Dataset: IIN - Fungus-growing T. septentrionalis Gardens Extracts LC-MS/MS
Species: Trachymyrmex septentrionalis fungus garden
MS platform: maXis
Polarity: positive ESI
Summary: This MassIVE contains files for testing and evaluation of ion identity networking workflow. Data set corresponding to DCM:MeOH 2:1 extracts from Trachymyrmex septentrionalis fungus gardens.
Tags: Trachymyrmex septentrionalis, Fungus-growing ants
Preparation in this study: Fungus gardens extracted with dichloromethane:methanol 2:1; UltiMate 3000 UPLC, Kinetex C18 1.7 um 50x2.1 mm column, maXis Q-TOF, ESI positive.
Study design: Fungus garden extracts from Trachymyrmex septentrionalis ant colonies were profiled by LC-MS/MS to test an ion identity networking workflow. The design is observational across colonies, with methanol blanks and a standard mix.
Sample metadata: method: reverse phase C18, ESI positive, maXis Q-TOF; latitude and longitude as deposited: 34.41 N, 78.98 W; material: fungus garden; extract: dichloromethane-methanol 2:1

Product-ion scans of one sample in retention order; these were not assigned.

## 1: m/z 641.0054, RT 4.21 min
strong (>30%): 143.085 601.936 602.027 640.997
medium (5-30%): 163.156 189.041 235.128 243.036 250.973 315.076 338.075 338.248 341.306 359.166 381.213 393.266 397.057 413.023 439.211 444.124 444.165 453.997 477.971 495.972 512.204 517.994 531.211 560.267 577.341 582.338 597.290 603.239 622.289 637.273 638.339 639.260

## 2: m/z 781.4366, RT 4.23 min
strong (>30%): 147.118 185.132 187.150 217.160 245.157 393.274 421.316 433.311
medium (5-30%): 95.094 133.130 151.108 157.105 161.102 161.133 175.109 175.151 184.130 197.129 199.147 201.170 207.174 214.134 215.144 216.154 219.133 228.154 247.153 277.044 277.209 403.294 415.298 439.309 451.315 549.347 609.339 615.366

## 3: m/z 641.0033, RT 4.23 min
strong (>30%): 602.018
medium (5-30%): 121.100 161.102 167.105 173.122 180.096 181.030 191.038 223.035 230.138 264.061 287.105 301.129 334.085 342.240 363.181 371.081 385.123 387.231 414.290 424.186 493.163 518.365 522.000 532.135 540.012 541.307 545.353 579.276 582.023 601.317 602.094 602.994 617.959 635.971 641.005

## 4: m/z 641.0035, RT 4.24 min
strong (>30%): 602.024
medium (5-30%): 123.076 126.049 169.096 225.107 232.135 245.156 292.959 318.993 351.088 374.910 390.272 417.059 433.302 435.749 437.141 455.987 480.694 529.188 532.195 540.157 554.986 555.260 562.009 593.186 597.179 601.922 601.955 602.097 603.017 603.298 604.032 620.891 625.069 639.245 641.010

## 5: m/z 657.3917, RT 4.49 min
strong (>30%): 657.393
medium (5-30%): 170.096 185.127 204.176 213.089 217.120 224.939 234.994 249.188 265.188 266.113 283.134 283.173 297.182 298.079 301.115 322.056 349.294 359.221 361.787 386.150 405.195 415.322 460.700 467.203 471.308 476.052 489.181 511.155 516.315 539.254 539.990 546.185 552.512 583.154 622.047

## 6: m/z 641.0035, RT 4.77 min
strong (>30%): 196.119 258.108 409.273 419.308 459.044 510.232 513.294 562.012 569.257 582.006 602.030
medium (5-30%): 113.022 159.030 212.166 213.018 225.030 301.093 322.222 331.954 337.139 354.827 361.071 427.105 463.297 478.481 478.996 491.193 499.212 504.735 555.312 576.215 589.306 593.249 594.181 613.322 639.147

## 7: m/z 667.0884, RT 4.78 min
strong (>30%): 622.028
medium (5-30%): 540.001 623.031 624.034
weak (<5%): 393.974

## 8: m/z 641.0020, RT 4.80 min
strong (>30%): 159.874 180.114 189.163 191.111 199.061 216.116 257.048 267.111 289.136 301.201 328.034 400.266 417.042 423.129 426.225 438.184 442.386 447.274 457.006 481.199 495.983 500.188 505.156 511.337 523.236 525.316 543.281 565.030 579.047 580.065 601.953 602.004 602.031 603.041 622.033 641.008

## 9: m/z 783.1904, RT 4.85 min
strong (>30%): 147.043
medium (5-30%): 119.048 142.075 155.993 182.080 189.157 205.125 240.186 243.104 243.167 245.151 257.153 263.138 263.175 277.997 287.046 290.935 300.124 308.007 336.032 343.166 363.009 376.102 424.118 439.322 453.324 543.311 576.339 596.768 611.012 623.047 625.312 638.187 708.122 734.369 774.281

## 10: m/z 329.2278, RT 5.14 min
strong (>30%): 131.060 141.099 175.059 193.060 225.143 231.107 247.136 254.189 261.135
medium (5-30%): 147.043 203.110 213.147 233.130 239.103 257.224 261.081 282.217 310.938

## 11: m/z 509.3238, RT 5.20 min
strong (>30%): 119.980 126.106 136.149 137.097 147.121 159.096 159.121 165.099 173.134 181.103 187.148 189.164 191.183 201.164 202.166 213.165 217.198 219.173 221.145 224.120 233.190 238.083 241.133 263.171 266.858 269.022 278.130 288.812 291.215 310.189 337.295 407.338 420.701 467.348 506.307 507.323

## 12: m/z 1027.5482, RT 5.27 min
strong (>30%): 245.153 415.297 421.307 422.312 423.325 433.310 439.320 451.320 469.333 553.384 571.396 572.402
medium (5-30%): 141.017 163.060 175.152 197.132 205.159 207.170 229.123 243.135 263.166 281.187 296.216 375.264 403.298 405.317 434.308 440.322 452.325 470.332 487.347 523.378 535.371 536.378 554.399 589.418

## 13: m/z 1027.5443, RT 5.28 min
strong (>30%): 415.296 421.312 433.305 434.311 439.321 451.320 452.324 469.330 553.383 571.401
medium (5-30%): 135.119 141.019 163.058 171.115 199.147 215.144 231.136 241.156 245.156 263.171 303.230 357.269 376.276 403.293 405.314 406.318 423.322 424.327 453.323 470.336 487.339 523.370 541.390 551.373 554.391 572.398

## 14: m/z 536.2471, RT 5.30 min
strong (>30%): 214.157 416.211 477.224
medium (5-30%): 98.973 131.100 141.018 149.092 159.100 164.149 169.099 173.098 187.140 191.107 199.141 201.164 205.155 205.195 217.041 223.160 256.145 265.138 277.137 289.021 296.159 319.221 333.227 356.179 363.185 397.234 426.153 436.182 438.126 445.790 475.235 476.225 501.296

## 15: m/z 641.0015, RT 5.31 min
strong (>30%): 602.020
medium (5-30%): 137.098 165.015 185.163 189.164 201.006 291.203 297.136 317.170 319.092 321.016 337.029 343.970 344.960 372.965 405.269 411.126 431.213 455.682 456.269 495.094 495.237 517.270 542.021 563.262 579.221 580.293 582.011 582.240 583.087 601.300 603.041 603.231 616.461 620.959 622.033

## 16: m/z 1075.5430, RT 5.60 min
strong (>30%): 1075.554
medium (5-30%): 147.076 153.041 158.907 177.051 199.152 204.037 231.180 233.066 243.142 245.150 281.052 335.198 337.096 338.273 403.084 417.068 417.272 421.083 424.338 435.338 441.057 453.126 456.229 457.222 494.242 538.397 597.252 603.221 696.459 757.099 774.390 797.300 891.015 1072.516 1073.121

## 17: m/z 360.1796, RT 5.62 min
strong (>30%): 105.035 141.086 147.081 149.060 149.079 156.982 198.189 215.177 218.097 258.159 313.103 313.220 329.068
medium (5-30%): 133.152 238.170 254.016 262.183 285.041 330.056 330.114 341.195 344.090

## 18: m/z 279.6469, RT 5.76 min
strong (>30%): 184.074 216.979 240.101
medium (5-30%): 104.109 125.000 136.935 141.071 142.996 147.120 151.014 154.941 155.945 166.067 174.956 175.144 180.956 181.029 192.951 196.855 198.975 207.165 213.083 221.188 224.106 225.077 226.003 239.100 242.104 242.203 245.119 257.102 263.167 277.255

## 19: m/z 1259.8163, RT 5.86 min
strong (>30%): 641.402 642.406
medium (5-30%): 643.414

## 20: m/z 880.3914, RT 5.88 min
strong (>30%): 880.395
medium (5-30%): 131.075 168.010 171.102 195.116 213.091 215.183 217.114 236.106 241.174 249.098 254.168 256.168 290.188 315.127 318.223 337.237 378.244 438.265 497.313 504.819 523.059 548.660 566.308 570.217 602.042 613.290 622.047 640.328 684.767 751.778 760.336 781.035 820.380 821.394 822.412

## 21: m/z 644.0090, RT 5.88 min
strong (>30%): 185.041 641.402 642.411
medium (5-30%): 120.079 123.078 125.095 126.068 147.031 153.124 171.081 222.090 238.181 258.138 266.086 288.036 297.220 305.118 337.275 349.160 349.231 350.141 377.193 377.219 393.206 441.162 479.376 480.349 497.356 506.714 519.217 541.273 562.311 603.031 610.207 642.482 644.008

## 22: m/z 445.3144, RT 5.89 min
strong (>30%): 445.311
medium (5-30%): 105.053 107.084 109.102 123.116 133.102 135.020 147.113 149.087 161.058 161.093 165.133 177.125 188.118 189.163 191.181 227.011 249.081 263.181 302.182 304.149 304.858 342.208
weak (<5%): 107.045 119.080 121.103 145.097 165.158 185.125 201.174 209.121 257.146 269.176 316.189 317.066 401.155

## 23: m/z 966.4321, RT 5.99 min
strong (>30%): 966.425
medium (5-30%): 157.096 179.144 277.082 283.090 285.025 293.111 304.081 344.234 346.240 417.111 421.305 451.290 469.162 485.255 494.336 495.344 496.350 498.368 503.751 517.312 525.662 608.246 629.273 644.015 659.105 661.183 661.332 666.324 726.343 786.363 906.405 906.575 907.412 930.386
weak (<5%): 261.184

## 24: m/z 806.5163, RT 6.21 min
strong (>30%): 806.516
medium (5-30%): 207.098 275.196 335.217 411.742
weak (<5%): 123.003 133.012 176.108 178.083 184.069 195.079 207.068 223.146 247.128 260.100 267.159 279.087 287.110 317.202 336.167 337.205 338.155 412.252 418.210 468.237 493.328 495.332 530.319 551.287 596.265 607.264 607.471 622.031 666.043 725.429 780.691

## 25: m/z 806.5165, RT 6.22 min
strong (>30%): 207.100 806.519
medium (5-30%): 123.038 195.094 206.093 206.134 208.102 231.205 234.115 247.130 275.049 276.198 333.205 335.220 336.234 349.145 351.184 399.279 413.260 419.243 464.341 468.194 476.158 493.302 521.296 546.677 550.310 559.221 566.666 567.182 568.179 576.199 622.042 656.406 740.215 791.369

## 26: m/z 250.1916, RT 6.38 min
strong (>30%): 151.075 178.094 179.107
medium (5-30%): 109.064 123.115 149.069 150.103 151.044 151.117 152.082 165.127 174.090 179.140 193.124 194.135 207.172 208.177 221.128 221.155 231.134
weak (<5%): 205.800

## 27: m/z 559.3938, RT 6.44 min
strong (>30%): 101.070 144.066 166.092 214.107 215.107
medium (5-30%): 126.052 154.086 160.069 163.147 218.121 221.117 222.141 223.119 232.104 233.044 261.141 262.137 265.189 267.933 278.218 279.790 288.920 293.144 305.212 324.151 328.129 345.140 403.244 430.328 457.299 493.307 497.752 502.087 556.330 556.420 559.390

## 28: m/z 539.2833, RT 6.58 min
strong (>30%): 165.094 201.113 225.112 495.348 496.349
medium (5-30%): 99.038 109.099 121.066 142.077 173.058 177.088 177.123 183.100 185.037 198.137 199.150 216.144 247.130 251.091 253.247 287.245 288.101 307.124 323.264 340.213 411.501 427.169 451.366 463.294 491.303 497.255 499.379 502.314 509.279 536.238 537.331

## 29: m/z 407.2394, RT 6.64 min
strong (>30%): 407.242
medium (5-30%): 119.089 147.045 151.108 155.062 167.106 179.139 195.100 208.039 232.116 235.095 239.012 245.050 252.301 255.174 295.111 296.124 302.167 339.183 347.215 348.219 348.675
weak (<5%): 149.099 263.103 348.709 349.221 405.217

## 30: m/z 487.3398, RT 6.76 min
strong (>30%): 119.089 121.064 135.119 148.127 149.134 152.151 157.098 158.107 159.116 164.090 175.128 177.153 185.029 187.141 191.105 193.079 199.144 203.145 206.199 209.095 225.109 241.201 249.051 249.160 259.173 267.088 269.221 303.140 312.157 349.405 355.226 435.062 440.198 453.294 466.357 471.343

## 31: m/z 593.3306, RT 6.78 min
strong (>30%): 593.330
medium (5-30%): 306.167 423.668
weak (<5%): 105.061 133.105 155.017 159.111 181.123 186.113 189.163 197.151 203.139 215.189 219.133 249.218 287.166 308.173 323.234 324.144 336.284 351.153 357.233 373.075 383.361 420.978 478.392 481.264 502.336 507.263 513.324 520.387 525.307 535.882 550.324 565.309 579.227

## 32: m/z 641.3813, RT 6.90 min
strong (>30%): 641.385
medium (5-30%): 122.064 135.114 140.091 143.065 150.063 159.118 161.090 177.116 184.090 187.035 193.155 219.097 238.122 245.231 250.140 312.206 376.247 405.080 407.181 467.172 467.322 490.188 491.268 501.354 519.285 535.229 547.289 564.295 573.198 580.233 597.523 624.211 638.266 639.251 639.334

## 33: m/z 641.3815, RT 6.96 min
strong (>30%): 639.285 639.351 641.381
medium (5-30%): 145.104 151.112 158.116 187.040 206.140 238.973 257.219 328.201 334.193 351.219 367.221 378.387 415.219 431.302 468.255 513.328 515.936 519.291 520.294 532.256 535.238 537.252 549.214 552.210 554.301 564.416 566.252 579.320 580.318 581.283 589.200 596.296 622.476

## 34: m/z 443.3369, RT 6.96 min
strong (>30%): 443.335
medium (5-30%): 95.085 105.074 107.084 119.083 124.116 129.086 131.082 133.102 136.085 137.130 147.114 149.095 149.131 153.052 156.093 157.099 177.123 178.918 181.100 182.061 185.060 187.117 196.130 200.149 203.202 225.089 229.194 230.198 231.139 313.247 325.224 325.248 341.243 368.262 424.318

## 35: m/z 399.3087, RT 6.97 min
strong (>30%): 399.311
medium (5-30%): 133.976 161.129 337.206 397.279
weak (<5%): 144.065 146.111 170.083 185.080 197.151 199.145 205.113 207.143 227.181 237.026 260.006 272.937 287.117 295.000 307.297 309.180 309.954 321.201 353.935

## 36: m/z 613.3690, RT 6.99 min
strong (>30%): 613.371
medium (5-30%): 155.110 172.126 203.054 216.139 219.146 238.118 239.142 241.122 242.158 245.083 278.174 281.136 281.254 291.109 292.137 293.235 332.949 333.197 340.231 341.238 356.229 362.403 379.342 397.273 511.357 532.263 539.365 551.366 575.043 584.151 595.355 595.415 596.372 610.278 611.434

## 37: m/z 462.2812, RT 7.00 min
strong (>30%): 462.285
medium (5-30%): 107.084 109.104 117.070 121.098 123.119 126.095 145.091 149.103 161.138 162.139 163.098 181.098 181.126 188.099 189.164 190.119 197.078 209.137 213.163 217.199 224.060 226.147 229.191 263.173 286.197 287.201 291.136 334.315 343.247 401.249 402.254 403.268 409.259 441.328 441.945

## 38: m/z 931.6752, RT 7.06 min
strong (>30%): 477.333 478.330
medium (5-30%): 125.095 145.066 147.049 181.123 189.113 201.160 224.146 235.063 277.283 301.095 373.174 399.250 410.244 427.220 458.716 475.315 476.566 477.288 479.319 481.274 481.327 482.360 483.330 485.280 507.272 508.263 573.339 593.305 645.735 657.458 696.823 709.420 850.430 857.696

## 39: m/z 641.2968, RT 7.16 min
strong (>30%): 641.297
medium (5-30%): 499.491 507.231 535.242 552.230 567.258 581.268 582.258 594.258 595.254 609.256 639.237
weak (<5%): 135.115 151.805 167.096 186.091 228.155 235.210 245.137 288.156 461.343 475.763 493.223 504.202 508.229 523.276 531.218 551.224 555.259 580.419 583.286 607.265 608.265 610.305 614.303 639.453

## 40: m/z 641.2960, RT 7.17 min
strong (>30%): 641.295
medium (5-30%): 175.204 189.125 191.185 201.103 202.170 236.113 259.094 273.267 336.192 369.245 451.210 454.330 493.182 494.186 518.222 535.230 552.237 554.241 563.215 568.271 570.268 581.264 582.283 591.221 592.246 594.230 595.264 596.260 605.511 609.266 613.276 621.406 623.268 638.252 639.268
